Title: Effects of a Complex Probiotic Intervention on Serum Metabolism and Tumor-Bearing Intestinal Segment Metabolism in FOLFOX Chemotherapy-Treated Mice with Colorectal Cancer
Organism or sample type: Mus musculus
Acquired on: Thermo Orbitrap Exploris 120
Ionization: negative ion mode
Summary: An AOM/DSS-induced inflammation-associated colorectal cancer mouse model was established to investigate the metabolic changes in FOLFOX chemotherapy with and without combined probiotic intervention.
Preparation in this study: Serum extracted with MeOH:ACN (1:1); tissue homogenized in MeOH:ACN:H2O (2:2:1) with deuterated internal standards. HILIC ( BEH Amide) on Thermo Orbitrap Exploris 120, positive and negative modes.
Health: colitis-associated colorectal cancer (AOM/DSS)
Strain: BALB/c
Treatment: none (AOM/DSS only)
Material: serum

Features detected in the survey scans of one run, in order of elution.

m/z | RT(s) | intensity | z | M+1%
260.076 | 169 | 8.0e4 | - | -
153.016 | 169 | 7.8e4 | - | -
158.988 | 169 | 7.6e4 | - | -
162.022 | 169 | 7.0e4 | - | -
247.062 | 169 | 6.8e4 | - | -
186.076 | 169 | 6.6e4 | - | -
264.071 | 169 | 6.2e4 | - | -
238.993 | 169 | 6.1e4 | - | -
306.086 | 169 | 5.8e4 | - | -
135.030 | 169 | 5.6e4 | - | -
145.098 | 169 | 5.4e4 | - | -
163.061 | 169 | 5.2e4 | - | -
165.040 | 169 | 4.9e4 | - | -
451.086 | 169 | 4.6e4 | - | -
127.897 | 169 | 4.3e4 | - | -
316.061 | 169 | 3.3e4 | - | -
211.000 | 169 | 1.8e6 | 1 | 6
201.025 | 169 | 8.2e5 | - | -
306.032 | 169 | 2.4e5 | - | -
283.067 | 169 | 1.9e5 | - | -
219.077 | 169 | 1.1e5 | - | -
367.142 | 169 | 1.1e5 | - | -
160.061 | 169 | 1.0e5 | - | -
452.081 | 169 | 8.9e4 | - | -
335.108 | 169 | 7.1e4 | - | -
100.040 | 169 | 6.5e4 | - | -
277.032 | 169 | 6.4e4 | - | -
89.029 | 169 | 6.3e4 | - | -
282.032 | 169 | 5.9e4 | - | -
157.994 | 169 | 5.1e4 | - | -
298.245 | 169 | 4.9e4 | - | -
179.107 | 170 | 4.6e5 | - | -
223.096 | 170 | 3.2e5 | - | -
208.984 | 170 | 2.9e5 | - | -
172.061 | 170 | 1.7e5 | - | -
150.039 | 170 | 1.5e5 | - | -
157.025 | 170 | 1.5e5 | - | -
349.124 | 170 | 8.3e4 | - | -
342.086 | 170 | 7.9e4 | - | -
352.124 | 170 | 4.9e4 | - | -
311.294 | 170 | 4.3e4 | - | -
79.957 | 171 | 1.5e6 | - | -
82.954 | 171 | 1.5e5 | - | -
203.022 | 171 | 1.4e5 | - | -
427.125 | 171 | 1.2e5 | - | -
171.102 | 171 | 7.6e4 | - | -
327.232 | 172 | 4.8e5 | 1 | 21
137.035 | 172 | 3.1e5 | - | -
787.030 | 172 | 3.0e5 | - | -
662.015 | 172 | 2.9e5 | - | -
225.087 | 172 | 2.1e5 | - | -
387.106 | 172 | 1.7e5 | - | -
75.008 | 172 | 1.7e5 | - | -
112.040 | 172 | 9.1e4 | - | -
307.045 | 172 | 7.9e4 | - | -
999.105 | 172 | 1.8e6 | - | -
751.074 | 172 | 9.3e5 | - | -
771.059 | 172 | 3.9e5 | 1 | 26
235.081 | 172 | 3.9e5 | - | -
912.043 | 172 | 2.6e5 | - | -
396.004 | 172 | 2.4e5 | - | -
1146.099 | 172 | 2.1e5 | - | -
474.108 | 172 | 1.8e5 | - | -
1037.056 | 172 | 1.8e5 | 1 | 47
222.069 | 172 | 7.4e4 | - | -
430.952 | 172 | 6.7e4 | - | -
413.289 | 172 | 6.6e4 | - | -
303.232 | 173 | 9.0e5 | - | -
896.072 | 173 | 3.9e5 | 1 | 28
278.980 | 173 | 3.1e5 | - | -
1021.085 | 173 | 2.8e5 | - | -
199.071 | 173 | 1.8e5 | - | -
389.289 | 173 | 1.7e5 | - | -
1023.082 | 173 | 1.4e5 | - | -
789.028 | 173 | 1.2e5 | - | -
111.019 | 173 | 1.1e5 | - | -
381.083 | 173 | 8.6e4 | - | -
307.138 | 173 | 7.7e4 | - | -
233.056 | 173 | 6.1e4 | - | -
239.060 | 173 | 5.6e4 | - | -
492.118 | 174 | 7.8e5 | 1 | 21
286.059 | 174 | 7.7e5 | 1 | 13
332.078 | 174 | 6.4e5 | - | -
521.032 | 174 | 5.7e5 | - | -
403.101 | 174 | 5.6e5 | 1 | 18
411.981 | 174 | 4.4e5 | - | -
555.152 | 174 | 3.9e5 | 1 | 27
537.004 | 174 | 3.8e5 | - | -
646.046 | 174 | 3.2e5 | - | -
491.122 | 174 | 2.2e5 | - | -
185.021 | 174 | 2.1e5 | - | -
554.156 | 174 | 2.0e5 | - | -
147.029 | 174 | 1.4e5 | - | -
242.077 | 174 | 1.4e5 | - | -
81.953 | 174 | 1.4e5 | - | -
166.017 | 174 | 1.2e5 | - | -
122.975 | 174 | 1.1e5 | - | -
251.095 | 174 | 9.6e4 | - | -
425.109 | 174 | 8.1e4 | - | -
204.055 | 174 | 7.3e4 | - | -
664.014 | 174 | 7.0e4 | - | -
80.965 | 174 | 6.6e4 | - | -
329.247 | 174 | 6.6e4 | - | -
125.006 | 174 | 1.5e6 | - | -
181.028 | 174 | 1.4e6 | - | -
286.977 | 174 | 1.2e6 | - | -
95.013 | 174 | 1.1e6 | - | -
125.004 | 174 | 7.4e5 | - | -
281.995 | 174 | 6.5e5 | - | -
484.132 | 174 | 4.7e5 | - | -
211.038 | 174 | 4.2e5 | - | -
274.140 | 174 | 2.6e5 | - | -
221.983 | 174 | 2.5e5 | - | -
364.091 | 174 | 2.3e5 | - | -
169.061 | 174 | 2.1e5 | - | -
241.081 | 174 | 1.8e5 | - | -
195.050 | 174 | 1.7e5 | - | -
116.928 | 174 | 1.6e5 | - | -
266.018 | 174 | 1.4e5 | - | -
288.973 | 174 | 1.4e5 | - | -
106.980 | 174 | 1.4e5 | - | -
185.056 | 174 | 1.3e5 | - | -
173.081 | 174 | 1.2e5 | - | -
210.016 | 174 | 1.2e5 | - | -
202.026 | 174 | 1.1e5 | - | -
227.128 | 174 | 1.1e5 | - | -
267.071 | 174 | 9.4e4 | - | -
166.028 | 174 | 8.9e4 | - | -
382.046 | 174 | 6.4e4 | - | -
460.141 | 174 | 6.4e4 | - | -
325.097 | 174 | 5.0e4 | - | -
188.056 | 174 | 4.8e4 | - | -
88.011 | 174 | 4.7e4 | - | -
359.118 | 175 | 1.8e6 | 1 | 13
546.170 | 175 | 1.2e6 | - | -
326.108 | 175 | 7.5e5 | - | -
125.024 | 175 | 7.1e5 | - | -
128.034 | 175 | 7.1e5 | - | -
206.009 | 175 | 6.3e5 | - | -
83.013 | 175 | 5.8e5 | - | -
73.029 | 175 | 4.2e5 | - | -
97.029 | 175 | 2.9e5 | - | -
268.066 | 175 | 2.9e5 | - | -
103.003 | 175 | 2.5e5 | - | -
173.056 | 175 | 2.2e5 | - | -
255.071 | 175 | 2.1e5 | - | -
116.035 | 175 | 1.9e5 | - | -
309.064 | 175 | 1.8e5 | - | -
88.004 | 175 | 1.8e5 | - | -
99.045 | 175 | 1.7e5 | - | -
87.045 | 175 | 1.7e5 | - | -
428.991 | 175 | 1.7e5 | - | -
267.082 | 175 | 1.5e5 | - | -
174.992 | 175 | 1.5e5 | - | -
222.061 | 175 | 1.2e5 | - | -
459.295 | 175 | 1.1e5 | - | -
333.057 | 175 | 9.4e4 | - | -
125.900 | 175 | 9.1e4 | - | -
126.022 | 175 | 8.1e4 | - | -
642.090 | 175 | 7.9e4 | - | -
461.975 | 175 | 7.7e4 | - | -
81.034 | 175 | 7.3e4 | - | -
321.079 | 175 | 7.1e4 | - | -
338.011 | 175 | 6.7e4 | - | -
158.045 | 175 | 6.5e4 | - | -
91.776 | 175 | 6.4e4 | - | -
225.112 | 175 | 5.6e4 | - | -
219.006 | 175 | 5.0e4 | - | -
257.938 | 175 | 4.5e4 | - | -
221.066 | 176 | 7.3e5 | - | -
139.026 | 176 | 4.8e5 | - | -
226.082 | 176 | 3.4e5 | - | -
105.019 | 176 | 2.4e5 | - | -
299.005 | 176 | 2.4e5 | - | -
363.998 | 176 | 1.5e5 | - | -
514.100 | 176 | 1.3e5 | - | -
183.028 | 176 | 8.6e4 | - | -
381.007 | 176 | 7.9e4 | - | -
199.010 | 176 | 7.9e4 | - | -
291.026 | 176 | 7.6e4 | - | -
133.014 | 176 | 7.2e4 | - | -
329.027 | 176 | 7.1e4 | - | -
208.984 | 176 | 5.8e5 | - | -
119.975 | 176 | 1.6e5 | - | -
283.029 | 176 | 1.5e5 | - | -
202.071 | 176 | 1.3e5 | - | -
220.995 | 176 | 1.1e5 | - | -
124.040 | 176 | 1.1e5 | - | -
314.064 | 176 | 8.9e4 | - | -
402.088 | 176 | 7.2e4 | - | -
162.982 | 176 | 6.6e4 | - | -
163.024 | 176 | 5.0e4 | - | -
415.305 | 176 | 4.0e4 | - | -
275.031 | 177 | 6.6e5 | - | -
286.024 | 177 | 2.8e5 | - | -
102.056 | 177 | 2.1e5 | - | -
304.235 | 177 | 2.0e5 | - | -
323.134 | 177 | 2.0e5 | - | -
302.071 | 177 | 1.8e5 | - | -
452.081 | 177 | 1.7e5 | - | -
291.005 | 177 | 1.6e5 | - | -
134.865 | 177 | 9.7e4 | - | -
407.129 | 177 | 9.3e4 | - | -
285.270 | 177 | 8.4e4 | - | -
236.970 | 177 | 4.7e4 | - | -
426.127 | 177 | 3.6e4 | - | -
271.227 | 177 | 3.1e4 | - | -
341.082 | 178 | 9.1e5 | 1 | 11
274.060 | 178 | 2.6e5 | - | -
325.087 | 178 | 2.4e5 | - | -
245.113 | 178 | 2.3e5 | - | -
365.088 | 178 | 1.1e5 | - | -
204.087 | 178 | 1.0e5 | - | -
398.123 | 178 | 8.9e4 | - | -
217.082 | 178 | 8.4e4 | - | -
258.082 | 178 | 7.7e4 | - | -
425.123 | 178 | 6.8e4 | - | -
219.977 | 178 | 4.8e4 | - | -
136.862 | 178 | 4.3e4 | - | -
330.031 | 178 | 3.6e4 | - | -
143.991 | 178 | 8.3e4 | - | -
281.256 | 178 | 5.2e4 | - | -
135.012 | 178 | 5.1e4 | - | -
279.252 | 178 | 2.7e4 | - | -
766.925 | 179 | 3.4e5 | - | -
737.920 | 179 | 1.2e5 | - | -
335.078 | 179 | 5.6e4 | - | -
328.106 | 180 | 3.9e5 | - | -
162.939 | 180 | 2.5e5 | - | -
769.948 | 180 | 2.3e5 | - | -
739.938 | 180 | 2.1e5 | 2 | 64
135.029 | 180 | 1.2e5 | - | -
95.025 | 180 | 2.8e4 | - | -
180.066 | 180 | 6.2e5 | - | -
189.066 | 180 | 2.5e5 | - | -
225.061 | 180 | 1.2e5 | - | -
119.034 | 181 | 1.3e6 | - | -
278.087 | 181 | 7.4e5 | 1 | 12
271.105 | 181 | 5.4e5 | - | -
244.058 | 181 | 5.1e5 | - | -
87.008 | 181 | 5.0e5 | - | -
177.040 | 181 | 3.4e5 | - | -
188.082 | 181 | 2.6e5 | - | -
217.022 | 181 | 2.3e5 | - | -
223.081 | 181 | 2.1e5 | - | -
198.074 | 181 | 2.1e5 | - | -
179.038 | 181 | 2.1e5 | - | -
129.019 | 181 | 2.0e5 | - | -
278.043 | 181 | 1.9e5 | - | -
218.021 | 181 | 1.4e5 | - | -
221.154 | 181 | 1.3e5 | - | -
147.029 | 181 | 1.2e5 | - | -
303.077 | 181 | 1.1e5 | - | -
147.946 | 181 | 1.1e5 | - | -
99.008 | 181 | 1.1e5 | - | -
235.120 | 181 | 1.0e5 | - | -
209.066 | 181 | 1.0e5 | - | -
244.082 | 181 | 8.9e4 | - | -
200.032 | 181 | 8.2e4 | - | -
490.913 | 181 | 7.8e4 | - | -
207.050 | 181 | 7.7e4 | - | -
137.024 | 181 | 7.5e4 | - | -
233.077 | 181 | 6.7e4 | - | -
140.035 | 181 | 6.2e4 | - | -
148.040 | 181 | 6.2e4 | - | -
122.024 | 181 | 5.5e4 | - | -
149.944 | 181 | 5.4e4 | - | -
223.027 | 181 | 5.4e4 | - | -
689.782 | 181 | 4.9e4 | - | -
110.024 | 181 | 4.7e4 | - | -
465.968 | 181 | 4.3e4 | - | -
468.922 | 181 | 2.8e4 | - | -
784.785 | 182 | 9.5e5 | 1 | 20
253.092 | 182 | 7.9e5 | 1 | 7
604.863 | 182 | 6.1e5 | 1 | 10
142.975 | 182 | 5.4e5 | - | -
507.978 | 182 | 5.1e5 | - | -
246.020 | 182 | 5.1e5 | - | -
882.762 | 182 | 4.0e5 | 1 | 34
336.970 | 182 | 3.7e5 | - | -
313.113 | 182 | 3.1e5 | - | -
337.053 | 182 | 2.8e5 | - | -
412.955 | 182 | 2.7e5 | - | -
249.025 | 182 | 2.3e5 | - | -
353.208 | 182 | 2.2e5 | 1 | 23
510.932 | 182 | 2.1e5 | - | -
314.979 | 182 | 2.1e5 | - | -
605.955 | 182 | 2.1e5 | - | -
312.024 | 182 | 2.0e5 | - | -
436.905 | 182 | 2.0e5 | - | -
550.875 | 182 | 2.0e5 | 1 | 39
982.728 | 182 | 1.8e5 | - | -
228.063 | 182 | 1.5e5 | - | -
377.208 | 182 | 1.4e5 | - | -
690.807 | 182 | 1.4e5 | - | -
267.089 | 182 | 1.4e5 | - | -
452.900 | 182 | 1.4e5 | - | -
453.896 | 182 | 1.3e5 | - | -
172.985 | 182 | 1.3e5 | - | -
494.955 | 182 | 1.2e5 | - | -
265.074 | 182 | 1.2e5 | - | -
188.999 | 182 | 1.2e5 | - | -
608.909 | 182 | 1.1e5 | - | -
984.713 | 182 | 1.1e5 | - | -
742.775 | 182 | 1.1e5 | - | -
840.751 | 182 | 1.1e5 | - | -
199.001 | 182 | 1.0e5 | - | -
277.032 | 182 | 1.0e5 | - | -
97.977 | 182 | 9.1e4 | - | -
756.760 | 182 | 8.8e4 | - | -
592.830 | 182 | 8.6e4 | - | -
842.750 | 182 | 8.6e4 | - | -
1082.691 | 182 | 7.1e4 | - | -
171.006 | 182 | 7.0e4 | - | -
237.061 | 182 | 6.9e4 | - | -
435.029 | 182 | 6.6e4 | - | -
215.014 | 182 | 6.1e4 | - | -
572.858 | 182 | 5.9e4 | - | -
171.027 | 182 | 5.8e4 | - | -
986.701 | 182 | 5.6e4 | - | -
737.786 | 182 | 5.6e4 | - | -
512.931 | 182 | 5.5e4 | - | -
768.811 | 182 | 5.4e4 | - | -
144.066 | 182 | 4.6e4 | - | -
117.055 | 182 | 4.3e4 | - | -
144.973 | 182 | 4.3e4 | - | -
509.861 | 182 | 4.2e4 | - | -
310.933 | 182 | 1.5e6 | 1 | 6
187.001 | 182 | 1.4e6 | - | -
686.808 | 182 | 1.4e6 | 1 | 18
407.986 | 182 | 1.1e6 | - | -
588.832 | 182 | 1.1e6 | 1 | 16
392.879 | 182 | 9.6e5 | 1 | 8
505.962 | 182 | 9.5e5 | - | -
294.902 | 182 | 7.2e5 | 1 | 5
744.850 | 182 | 6.7e5 | 1 | 21
410.001 | 182 | 6.5e5 | - | -
490.855 | 182 | 6.2e5 | 1 | 10
114.980 | 182 | 5.8e5 | - | -
603.939 | 182 | 5.4e5 | - | -
159.965 | 182 | 5.0e5 | - | -
267.074 | 182 | 4.7e5 | - | -
434.946 | 182 | 4.6e5 | - | -
242.043 | 182 | 4.4e5 | - | -
119.016 | 182 | 4.1e5 | - | -
158.969 | 182 | 4.0e5 | - | -
532.923 | 182 | 3.0e5 | - | -
454.917 | 182 | 2.9e5 | - | -
310.009 | 182 | 2.9e5 | - | -
648.848 | 182 | 2.5e5 | 1 | 24
409.984 | 182 | 2.5e5 | - | -
226.048 | 182 | 2.4e5 | - | -
128.071 | 182 | 2.2e5 | - | -
238.993 | 182 | 2.1e5 | - | -
238.092 | 182 | 2.0e5 | - | -
714.894 | 182 | 2.0e5 | - | -
980.739 | 182 | 1.8e5 | - | -
196.058 | 182 | 1.8e5 | - | -
137.996 | 182 | 1.7e5 | - | -
212.956 | 182 | 1.7e5 | - | -
181.071 | 182 | 1.6e5 | - | -
411.090 | 182 | 1.5e5 | - | -
338.928 | 182 | 1.5e5 | - | -
391.151 | 182 | 1.5e5 | - | -
630.900 | 182 | 1.4e5 | - | -
788.763 | 182 | 1.4e5 | - | -
382.954 | 182 | 1.3e5 | - | -
352.212 | 182 | 1.3e5 | - | -
436.944 | 182 | 1.3e5 | - | -
741.850 | 182 | 1.2e5 | - | -
112.051 | 182 | 1.2e5 | - | -
396.978 | 182 | 9.9e4 | - | -
561.929 | 182 | 9.6e4 | - | -
510.883 | 182 | 9.6e4 | - | -
381.239 | 182 | 9.4e4 | - | -
379.224 | 182 | 9.3e4 | - | -
355.918 | 182 | 9.1e4 | - | -
287.051 | 182 | 9.0e4 | - | -
757.759 | 182 | 8.9e4 | - | -
160.992 | 182 | 8.7e4 | - | -
159.029 | 182 | 8.3e4 | - | -
824.720 | 182 | 8.3e4 | - | -
643.874 | 182 | 7.1e4 | - | -
378.240 | 182 | 7.1e4 | - | -
826.715 | 182 | 7.0e4 | - | -
103.956 | 182 | 6.7e4 | - | -
202.938 | 182 | 6.5e4 | - | -
276.030 | 182 | 6.3e4 | - | -
132.946 | 182 | 6.2e4 | - | -
201.016 | 182 | 5.9e4 | - | -
855.730 | 182 | 5.9e4 | - | -
1022.666 | 182 | 5.9e4 | - | -
447.921 | 182 | 5.8e4 | - | -
922.698 | 182 | 5.6e4 | - | -
412.906 | 182 | 5.3e4 | - | -
116.978 | 182 | 5.2e4 | - | -
545.897 | 182 | 4.3e4 | - | -
199.170 | 182 | 3.7e4 | - | -
672.834 | 182 | 3.6e4 | - | -
199.133 | 182 | 3.6e4 | - | -
